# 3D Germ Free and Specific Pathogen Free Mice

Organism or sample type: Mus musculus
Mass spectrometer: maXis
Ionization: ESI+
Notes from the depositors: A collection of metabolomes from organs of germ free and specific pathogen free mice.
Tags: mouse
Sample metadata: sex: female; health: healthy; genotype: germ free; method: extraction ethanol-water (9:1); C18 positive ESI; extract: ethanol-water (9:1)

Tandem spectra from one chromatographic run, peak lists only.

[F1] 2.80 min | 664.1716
strong [over 20%] at m/z 293.0970; 437.1518; 438.1578; 535.1329; 566.1932; 567.1987; 664.1752.
weak [up to 20%] at m/z 148.0713; 186.1244; 211.0780; 221.0411; 308.0703; 335.0804; 383.1128; 416.1036; 441.4693; 502.7612; 509.1686; 565.8113; 566.2726; 567.2876; 661.1940.

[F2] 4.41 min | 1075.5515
strong [over 20%] at m/z 516.3023; 538.2795; 539.2761; 560.2628; 561.2634.
weak [up to 20%] at m/z 118.0895; 120.0809; 204.0852; 257.1180; 490.8069; 561.2982; 561.3485; 562.2656; 589.3377; 602.3026; 625.8128; 815.3709; 819.3434; 828.3926; 999.6387; 1034.5240; 1036.5326.

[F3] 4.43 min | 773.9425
strong [over 20%] at m/z 462.2682; 480.2769; 481.2820; 498.2895.
weak [up to 20%] at m/z 126.0215; 197.1013; 255.0700; 355.2623; 424.6989; 463.2672; 464.2643; 480.4165; 481.3380; 482.2852; 483.2823; 497.9406; 499.2879; 500.2893; 501.2888; 516.2971; 516.3837; 517.3112.

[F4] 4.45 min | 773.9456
strong [over 20%] at m/z 462.2668; 480.2786; 481.2777; 498.2848; 499.2965; 516.2959.
weak [up to 20%] at m/z 86.0944; 127.0227; 171.1247; 229.1587; 319.2387; 387.7095; 463.2705; 477.2543; 482.2749; 482.3420; 483.2660; 500.2863; 517.3003; 518.3046; 520.2635; 571.2330.

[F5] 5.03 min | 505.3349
strong [over 20%] at m/z 505.3360.
weak [up to 20%] at m/z 98.9770; 136.0614; 150.1004; 165.0890; 251.1356; 253.1242; 274.9517; 284.9258; 302.0535; 320.9832; 335.1831; 341.2333; 348.1605; 360.0856; 379.3983; 396.9904; 402.1042; 410.0274; 414.8516; 430.1736; 447.2838.

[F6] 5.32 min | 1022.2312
strong [over 20%] at m/z 355.2729; 373.2692; 391.2838; 392.2854; 817.5854; 818.5853.
weak [up to 20%] at m/z 167.9725; 263.2396; 325.2572; 327.1385; 373.3403; 376.2304; 392.3310; 615.2178; 618.1006; 648.0633; 668.3707; 799.6161; 813.9944; 817.7759; 818.6481; 819.5991.

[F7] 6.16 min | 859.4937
strong [over 20%] at m/z 437.1920; 438.1928.
weak [up to 20%] at m/z 120.9668; 169.0971; 190.1072; 207.0222; 292.1170; 325.2740; 391.9951; 401.1751; 426.1991; 433.0014; 437.2794; 437.3514; 439.1999; 456.9808; 471.2193; 572.9916; 676.1665; 693.0283; 733.4240; 785.0681.

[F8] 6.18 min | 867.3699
strong [over 20%] at m/z 453.1677; 454.1705.
weak [up to 20%] at m/z 117.0700; 169.0222; 184.0741; 196.7952; 222.9007; 269.1708; 327.9435; 333.9609; 354.1236; 360.2812; 438.1941; 446.2681; 453.0504; 453.2247; 454.2328; 455.1671; 455.2050; 635.9182; 681.0760; 684.6083.

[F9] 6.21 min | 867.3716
strong [over 20%] at m/z 437.1950; 453.1658; 454.1684; 455.1596.
weak [up to 20%] at m/z 104.1065; 130.0608; 167.0306; 181.0339; 186.1216; 298.2101; 309.9046; 380.1263; 395.2098; 405.0111; 454.2346; 454.2659; 456.1854; 473.1509; 564.3179; 599.3698; 636.9869; 650.7976.

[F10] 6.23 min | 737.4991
strong [over 20%] at m/z 737.5006.
weak [up to 20%] at m/z 117.0680; 146.9810; 184.0771; 210.9798; 217.1308; 227.1202; 290.2621; 309.1144; 315.3032; 318.0801; 336.1191; 437.1980; 451.1743; 477.1766; 525.0801; 635.2877; 649.2066; 679.2470; 681.0667; 734.9445; 735.3864.

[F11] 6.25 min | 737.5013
strong [over 20%] at m/z 737.5037.
weak [up to 20%] at m/z 79.0211; 104.1045; 135.0868; 151.0027; 185.0762; 248.0295; 273.1185; 360.0953; 419.0320; 438.1963; 439.2164; 463.8999; 505.2488; 566.3690; 589.1324; 605.0135; 606.8925; 643.5558; 659.0641; 673.0334; 710.1304.

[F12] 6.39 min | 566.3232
strong [over 20%] at m/z 184.0710; 207.9971; 385.2701.
weak [up to 20%] at m/z 97.0991; 104.1049; 105.1169; 120.9646; 124.9980; 129.0516; 131.1033; 147.1195; 151.0002; 184.1227; 271.2687; 298.0965; 361.2705; 362.2800; 383.2679; 395.2806; 479.2149; 481.2420; 526.0272.

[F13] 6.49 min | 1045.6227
strong [over 20%] at m/z 184.0732; 520.3407; 521.3427; 542.3236.
weak [up to 20%] at m/z 105.1088; 130.1016; 185.0735; 361.2744; 385.2732; 483.2495; 502.3027; 520.4417; 521.0677; 522.3475; 524.2766; 543.3170; 544.3363; 545.3409; 548.2794; 558.2754; 1040.6743; 1041.6691.

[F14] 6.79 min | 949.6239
strong [over 20%] at m/z 496.3394; 497.3430.
weak [up to 20%] at m/z 104.1047; 105.1170; 129.1059; 299.0895; 371.1727; 394.4871; 466.0734; 478.3259; 479.3282; 484.3288; 496.4264; 497.4310; 498.3465; 514.1776; 517.2473; 518.3235; 519.3259; 519.3879; 546.3629; 906.6899.

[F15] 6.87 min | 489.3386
strong [over 20%] at m/z 489.3392.
weak [up to 20%] at m/z 83.0851; 93.0714; 98.9887; 104.1105; 126.1013; 135.1213; 160.0627; 243.0270; 255.1995; 283.9664; 291.0140; 327.2922; 336.1076; 339.2088; 346.9814; 367.2076; 382.8243; 397.9329; 419.1693; 437.1847; 449.2629.

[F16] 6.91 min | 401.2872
strong [over 20%] at m/z 401.2885.
weak [up to 20%] at m/z 104.1064; 136.9320; 169.0558; 174.0154; 177.0149; 182.1481; 206.9794; 208.8827; 226.9012; 239.2334; 256.0003; 284.9622; 291.2446; 294.2069; 296.3011; 310.1703; 319.1902; 339.2307; 364.1931; 369.3821; 399.3101.

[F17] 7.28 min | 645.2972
strong [over 20%] at m/z 286.9892; 305.0031; 465.2355; 466.2369.
weak [up to 20%] at m/z 98.9808; 171.0987; 194.0525; 227.0720; 287.9903; 288.1658; 302.1256; 375.0120; 419.1701; 433.7052; 441.0598; 455.1938; 465.4165; 467.2361; 473.9940; 506.2476; 643.2781; 645.2970.

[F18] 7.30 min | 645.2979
strong [over 20%] at m/z 286.9875; 465.2356; 645.2964.
weak [up to 20%] at m/z 97.0989; 142.9470; 173.1381; 180.1016; 283.0194; 287.0365; 339.3408; 341.3083; 372.1689; 382.3851; 390.1283; 395.1148; 405.8474; 415.2399; 465.3161; 466.2434; 467.2573; 548.2693; 605.1552.

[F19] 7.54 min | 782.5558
strong [over 20%] at m/z 184.0735.
weak [up to 20%] at m/z 60.9009; 86.0961; 104.1043; 146.9780; 185.0782; 306.8811; 354.8757; 407.8518; 443.0402; 499.2496; 507.2631; 536.7079; 546.3434; 552.7976; 577.5258; 578.5294; 584.6656; 607.1661; 642.7333; 722.1197; 723.4896.

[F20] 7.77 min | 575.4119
strong [over 20%] at m/z 575.4111.
weak [up to 20%] at m/z 164.9332; 202.8876; 215.0589; 245.0427; 260.9350; 281.9638; 293.1608; 313.1712; 357.1981; 364.9793; 384.9319; 431.2667; 441.2770; 453.1397; 459.5007; 479.3327; 503.0999; 515.3502; 529.3795; 573.3306; 573.3639.

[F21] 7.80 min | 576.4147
strong [over 20%] at m/z 135.0039; 164.9283; 189.8914; 195.0040; 218.1487; 230.1563; 301.1459; 371.3495; 383.2455; 384.1840; 387.2682; 390.3019; 427.0874; 464.2948; 479.2986; 510.8213; 514.2189; 576.4155.
weak [up to 20%] at m/z 192.1553; 434.9782; 459.2586; 481.1674.

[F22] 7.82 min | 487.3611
strong [over 20%] at m/z 487.3590.
weak [up to 20%] at m/z 101.0245; 169.0587; 195.1010; 204.1412; 269.1159; 277.0753; 312.6686; 316.9751; 317.0353; 337.1696; 343.2119; 348.9511; 351.0486; 429.3207; 430.1160; 458.4705; 480.7878; 485.3797.

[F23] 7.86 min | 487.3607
strong [over 20%] at m/z 487.3601.
weak [up to 20%] at m/z 91.0556; 112.0514; 114.9762; 145.1015; 146.0032; 177.1662; 197.9854; 207.0657; 219.0009; 222.9012; 244.8718; 250.2545; 274.2239; 299.1174; 321.2400; 342.3103; 401.1563; 427.2290; 443.2758; 447.2481; 477.1901.

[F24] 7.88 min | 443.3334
strong [over 20%] at m/z 443.3353.
weak [up to 20%] at m/z 95.0844; 111.0435; 140.0059; 142.9496; 152.9806; 159.9096; 168.0728; 182.0921; 185.0763; 204.0247; 223.0584; 234.9883; 245.0055; 279.2235; 295.1288; 312.2996; 343.2118; 368.2681; 379.2590; 381.1893; 385.1934.

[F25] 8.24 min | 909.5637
strong [over 20%] at m/z 283.0163; 909.5620.
weak [up to 20%] at m/z 88.0448; 145.0080; 184.0770; 216.9229; 283.0598; 284.0439; 376.0487; 393.2681; 415.2808; 428.7687; 604.5740; 617.9070; 629.5687; 651.4929; 667.5426; 723.5020; 783.6334; 808.5917; 828.5883; 835.9803.

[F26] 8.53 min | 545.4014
strong [over 20%] at m/z 545.3996.
weak [up to 20%] at m/z 103.0403; 184.0797; 188.9607; 214.0454; 217.0719; 221.0792; 242.2834; 265.0675; 269.2100; 287.0196; 287.2419; 334.2806; 371.0038; 373.1933; 380.2810; 440.0247; 482.1826; 488.3086; 494.1065; 529.3834; 531.2053.

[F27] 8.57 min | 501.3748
strong [over 20%] at m/z 501.3741.
weak [up to 20%] at m/z 104.0762; 140.0765; 144.8405; 177.0365; 206.0971; 218.1191; 307.2510; 318.1653; 321.2220; 337.1367; 343.2192; 353.1785; 379.2900; 400.9730; 421.6816; 423.3773; 432.2418; 441.2481; 443.1961; 456.0305; 499.3531.

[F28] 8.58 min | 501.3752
strong [over 20%] at m/z 501.3746.
weak [up to 20%] at m/z 115.0720; 141.0167; 173.1330; 223.0210; 243.9362; 253.0735; 254.1562; 258.0308; 275.1165; 283.2672; 289.0780; 313.1185; 314.2733; 331.2315; 356.1470; 364.1634; 414.3577; 456.0388; 460.1700; 484.3202; 493.8597.

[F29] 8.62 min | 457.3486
strong [over 20%] at m/z 457.3483.
weak [up to 20%] at m/z 121.1076; 147.0739; 160.8940; 205.1250; 213.1364; 222.1033; 237.1016; 259.1048; 266.2570; 319.1964; 327.1165; 327.2279; 337.2242; 342.9834; 361.3050; 385.3025; 399.2988; 416.2171; 417.0935; 441.3398; 455.3344.

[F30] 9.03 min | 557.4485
strong [over 20%] at m/z 301.2102; 302.2142.
weak [up to 20%] at m/z 56.0334; 148.0251; 178.1647; 188.9662; 200.0125; 223.7920; 242.8195; 295.1182; 300.7969; 303.1458; 303.2148; 319.2151; 361.2782; 362.2536; 395.0832; 405.2949; 497.2839; 499.2928; 501.2775; 554.3696.

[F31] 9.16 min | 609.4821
strong [over 20%] at m/z 327.2253; 328.2293.
weak [up to 20%] at m/z 182.8677; 185.0948; 203.1223; 267.9686; 272.1499; 285.2776; 311.2949; 327.2920; 328.2889; 332.2084; 360.7339; 379.2039; 392.2982; 409.1414; 435.1924; 435.2380; 437.2138; 529.3978; 607.3374; 607.3717.

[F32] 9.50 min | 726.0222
strong [over 20%] at m/z 175.1325; 685.4377; 686.4402.
weak [up to 20%] at m/z 95.0843; 115.0740; 117.0903; 177.1160; 186.1200; 215.1401; 215.2219; 233.1692; 244.1670; 302.2085; 303.2115; 437.2810; 536.3260; 542.4801; 611.3860; 663.4453; 678.9766; 684.4678; 687.4359.

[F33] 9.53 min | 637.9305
strong [over 20%] at m/z 87.0445; 88.0476; 112.0639; 139.0749; 142.9519; 157.1216; 200.1195; 203.1287; 205.1364; 261.1741; 284.8553; 291.2010; 319.2050; 335.1176; 367.2997; 384.8969; 417.2519; 452.3066; 475.2850; 511.5577; 568.4244; 635.3982.

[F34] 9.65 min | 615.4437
strong [over 20%] at m/z 615.4490.
weak [up to 20%] at m/z 115.0742; 117.0917; 121.0656; 136.0568; 226.8838; 227.1174; 233.1758; 309.9015; 361.1692; 371.2291; 393.2566; 404.7436; 458.2578; 475.1816; 524.2017; 543.3939; 573.3618; 578.6362; 607.7949; 612.3758; 613.3403.

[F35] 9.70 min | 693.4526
strong [over 20%] at m/z 693.4510.
weak [up to 20%] at m/z 108.0825; 169.9563; 211.0957; 227.1377; 244.2990; 271.1080; 296.1158; 383.8748; 385.1729; 422.1214; 464.3060; 505.2368; 505.3461; 506.3498; 547.1985; 551.3236; 664.4733; 690.5049; 690.8528; 691.3929; 691.4541.

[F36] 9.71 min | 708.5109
strong [over 20%] at m/z 99.0797; 117.0893; 495.2656; 496.2661; 551.3268; 552.3279; 553.3339; 607.3926; 608.3890; 663.4522; 664.4492.
weak [up to 20%] at m/z 111.0769; 121.1025; 185.0761; 188.0682; 402.0837; 439.1929; 497.6789; 663.0913; 665.4567; 666.4689; 705.4128.

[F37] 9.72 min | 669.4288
strong [over 20%] at m/z 87.0449; 125.0922; 200.1224; 203.1240; 397.2286; 430.1856; 669.4293.
weak [up to 20%] at m/z 117.0891; 145.0868; 162.9021; 197.1161; 203.1547; 206.1424; 233.1705; 244.8465; 258.1646; 261.1700; 267.1689; 287.1712; 340.7777; 393.3032; 473.2760.

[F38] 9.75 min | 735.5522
strong [over 20%] at m/z 117.0927; 175.1317; 184.0708; 233.1716; 240.8842; 733.6235.
weak [up to 20%] at m/z 181.7780; 185.0787; 195.1450; 262.2046; 268.8154; 320.2245; 320.7370; 349.2029; 364.2500; 450.2916; 499.2098; 533.2506; 663.4550; 728.0776; 732.5040; 732.5471.

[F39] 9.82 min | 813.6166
strong [over 20%] at m/z 184.0730.
weak [up to 20%] at m/z 85.0553; 86.1035; 87.0969; 102.8890; 120.9647; 128.0666; 146.9849; 160.9366; 164.0075; 181.8343; 185.0754; 341.2997; 343.3142; 376.2563; 627.5278; 629.5449; 685.4250; 686.4227; 809.5732; 810.5990; 811.5985.

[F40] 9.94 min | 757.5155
strong [over 20%] at m/z 184.0722.
weak [up to 20%] at m/z 86.0943; 117.0890; 183.9824; 185.0770; 202.0360; 204.0982; 215.1491; 230.2492; 273.1808; 287.7003; 418.2915; 441.3141; 515.3677; 519.3420; 546.2973; 584.3824; 597.4970; 608.4259; 613.5500; 614.5659; 615.5692.

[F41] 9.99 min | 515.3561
strong [over 20%] at m/z 347.1785; 515.3523.
weak [up to 20%] at m/z 61.9901; 143.0183; 162.9072; 184.8950; 212.1535; 213.0317; 242.2778; 244.8185; 256.2572; 283.2569; 291.1077; 291.2346; 372.1650; 420.3758; 426.8030; 431.4273; 446.2010; 458.1123; 469.2972; 513.3256.

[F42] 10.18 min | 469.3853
strong [over 20%] at m/z 469.3849.
weak [up to 20%] at m/z 90.9738; 101.0463; 119.0289; 119.0940; 148.9286; 172.9760; 184.8825; 186.8979; 215.0792; 235.1312; 245.0923; 270.2352; 277.9723; 343.2261; 400.3875; 403.3923; 425.3136; 427.2960; 428.4185; 466.1847; 467.8268.

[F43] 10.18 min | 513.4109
strong [over 20%] at m/z 513.4117.
weak [up to 20%] at m/z 80.9464; 98.9235; 158.9632; 167.1410; 178.1302; 273.7957; 280.8569; 283.2559; 284.2715; 319.7909; 320.1109; 329.1867; 331.2855; 337.7972; 356.8034; 374.2041; 380.0525; 381.8089; 443.3252; 464.8294; 476.0088.

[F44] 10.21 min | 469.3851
strong [over 20%] at m/z 469.3883.
weak [up to 20%] at m/z 126.0879; 135.1121; 162.0481; 162.9071; 192.9049; 243.2749; 249.1827; 288.0813; 299.1648; 347.3369; 354.1572; 354.3629; 355.1867; 367.0515; 413.3340; 423.3233; 427.3245; 464.5677; 467.3664; 467.3970; 467.7995.

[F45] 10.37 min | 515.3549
strong [over 20%] at m/z 513.4182; 515.3566.
weak [up to 20%] at m/z 163.0012; 186.0945; 228.2300; 232.1750; 299.0312; 326.8253; 346.9820; 347.7933; 354.8136; 363.7808; 381.7949; 415.2363; 415.8129; 426.8035; 467.2329; 473.3241; 478.3889; 496.2260; 512.3853; 513.3376.

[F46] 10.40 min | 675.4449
strong [over 20%] at m/z 78.0328; 87.0431; 99.0762; 117.0907; 157.1196; 177.1154; 195.8065; 231.2457; 233.1683; 235.1646; 255.1646; 273.0263; 389.3157; 402.1513; 455.3549; 508.9705; 555.1981; 589.3906; 611.9022; 633.0190; 673.4604; 675.4418.

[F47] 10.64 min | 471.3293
strong [over 20%] at m/z 471.3302.
weak [up to 20%] at m/z 135.1169; 140.9008; 140.9766; 184.8925; 239.0462; 241.0327; 242.2873; 251.0411; 252.9439; 253.0451; 301.1352; 305.1326; 307.2649; 329.1762; 341.2186; 342.7625; 374.3853; 379.9832; 386.1497; 429.3246; 469.3863.

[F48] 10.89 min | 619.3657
strong [over 20%] at m/z 617.3987; 619.3618.
weak [up to 20%] at m/z 80.9448; 212.2262; 226.9556; 268.2557; 296.8868; 314.9434; 331.9485; 338.3643; 357.2284; 363.3181; 364.9872; 375.8755; 393.3031; 430.2851; 455.3093; 455.3687; 559.5248; 591.3432; 616.5945; 617.4657.

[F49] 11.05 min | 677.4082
strong [over 20%] at m/z 553.3810; 555.4026; 677.4020.
weak [up to 20%] at m/z 139.0338; 144.0760; 148.0858; 160.1385; 201.0374; 216.9229; 313.1841; 314.1765; 320.8694; 333.2136; 340.1547; 432.9777; 478.5760; 492.0460; 512.4260; 551.3743; 554.3931; 581.7818; 675.4543.

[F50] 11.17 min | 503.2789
strong [over 20%] at m/z 503.2795.
weak [up to 20%] at m/z 135.0127; 140.9598; 197.0796; 207.1452; 215.1926; 219.1326; 242.8441; 242.8750; 252.8801; 267.0517; 270.2251; 287.1541; 289.0064; 332.9879; 349.6710; 399.2325; 411.2669; 433.0594; 457.2794; 458.2948; 501.4230.

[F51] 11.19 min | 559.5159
strong [over 20%] at m/z 216.9220; 515.3262; 559.5132.
weak [up to 20%] at m/z 107.9668; 120.9953; 125.0676; 158.9705; 184.8813; 197.9177; 226.1143; 270.9772; 277.7302; 298.8759; 302.1012; 302.8134; 342.1475; 404.1548; 426.9957; 461.1547; 483.3704; 549.4423; 556.3319.

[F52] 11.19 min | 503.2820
strong [over 20%] at m/z 503.2807.
weak [up to 20%] at m/z 107.0845; 107.9668; 125.0209; 157.0241; 161.0122; 205.1217; 251.0248; 291.1122; 333.1620; 351.1036; 375.1811; 399.2324; 441.2303; 444.1664; 445.2437; 457.2793; 458.2820; 463.0178; 479.8368; 501.3480; 501.4184.

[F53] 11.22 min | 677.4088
strong [over 20%] at m/z 675.5034; 677.4056.
weak [up to 20%] at m/z 90.9758; 138.9072; 158.9632; 200.1138; 206.9968; 216.9221; 218.9300; 220.9375; 252.8647; 266.9742; 267.9006; 270.9809; 274.8856; 281.1599; 309.0269; 354.0603; 393.3152; 421.2650; 470.9051; 629.5584.

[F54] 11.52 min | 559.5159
strong [over 20%] at m/z 158.9624; 226.9478; 559.5145.
weak [up to 20%] at m/z 87.0451; 162.9987; 190.9071; 216.9241; 230.9883; 259.1048; 309.1843; 317.0351; 323.1593; 326.9583; 330.8434; 337.0964; 352.8944; 365.1541; 474.9905; 556.5205; 557.3696; 557.4804; 557.7921.

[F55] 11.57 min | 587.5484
strong [over 20%] at m/z 587.5441.
weak [up to 20%] at m/z 90.9779; 118.9707; 148.0013; 150.9835; 158.1301; 175.0296; 185.8860; 202.8766; 208.8948; 216.9193; 226.9416; 255.1558; 284.8140; 318.0948; 360.1389; 365.0141; 389.1287; 393.2411; 559.3433; 585.3985; 585.4321.

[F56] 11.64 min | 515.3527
strong [over 20%] at m/z 193.0070; 257.2613; 283.1595; 283.2566; 513.4174; 515.3524.
weak [up to 20%] at m/z 126.9733; 128.9566; 148.9818; 149.0110; 210.0507; 231.1790; 290.7019; 309.0054; 318.9877; 401.2029; 412.7197; 457.2698; 458.2948; 469.3010; 471.3833; 477.0627.

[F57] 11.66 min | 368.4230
strong [over 20%] at m/z 324.3249; 368.4214.
weak [up to 20%] at m/z 67.0392; 90.9849; 95.0607; 124.1176; 134.0186; 140.9028; 183.1805; 184.8889; 249.2541; 261.1040; 273.0189; 278.0641; 322.8648; 322.9648; 324.3739; 325.3242; 339.9659; 353.3560; 364.7308; 366.3613.

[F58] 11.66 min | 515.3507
strong [over 20%] at m/z 515.3488.
weak [up to 20%] at m/z 129.9061; 201.8630; 206.8987; 216.9247; 226.9514; 255.0113; 327.1437; 327.8380; 332.9434; 336.7972; 351.0728; 369.2222; 378.9126; 426.7809; 426.8220; 446.8168; 469.3112; 507.8931; 512.0274; 513.3901; 513.4633.

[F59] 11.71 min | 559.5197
strong [over 20%] at m/z 515.3425; 559.5184.
weak [up to 20%] at m/z 80.9483; 90.9797; 189.0376; 190.9254; 226.9478; 227.9509; 231.9510; 248.9762; 272.9316; 282.2859; 295.9422; 335.0486; 335.2597; 390.9302; 420.4905; 461.5529; 519.1754; 519.3566; 556.6850; 557.4224.

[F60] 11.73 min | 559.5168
strong [over 20%] at m/z 226.9534; 559.5142.
weak [up to 20%] at m/z 90.9759; 135.0107; 158.9659; 163.0013; 176.0634; 184.8911; 216.9259; 218.9155; 225.1057; 228.0140; 284.8152; 284.9695; 287.9942; 308.9992; 358.2473; 363.1249; 422.9766; 443.9749; 447.3026; 516.3077.

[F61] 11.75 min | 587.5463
strong [over 20%] at m/z 587.5485.
weak [up to 20%] at m/z 90.9776; 177.0652; 206.9079; 216.9212; 216.9531; 218.9209; 226.9589; 255.2375; 302.3259; 304.8717; 357.2276; 375.3199; 381.0527; 393.1137; 394.8814; 417.2593; 422.2565; 425.6659; 469.8612; 546.8409; 585.5938.

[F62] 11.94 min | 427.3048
strong [over 20%] at m/z 90.9794; 134.9994; 427.3021.
weak [up to 20%] at m/z 100.1116; 116.0060; 133.0594; 162.9965; 172.0314; 226.9522; 235.2265; 239.1543; 304.9839; 319.3655; 345.1301; 358.1613; 359.2198; 385.1777; 386.2326; 391.3751; 424.4832; 425.1428; 425.2818.

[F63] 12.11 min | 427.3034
strong [over 20%] at m/z 158.9633; 226.9539; 427.3000.
weak [up to 20%] at m/z 90.9760; 93.0371; 184.8873; 215.1672; 216.1042; 223.0200; 228.1163; 273.1126; 311.2906; 315.1131; 341.2191; 357.1461; 366.2000; 368.3486; 386.1932; 387.1744; 393.7182; 425.2790; 425.3555.
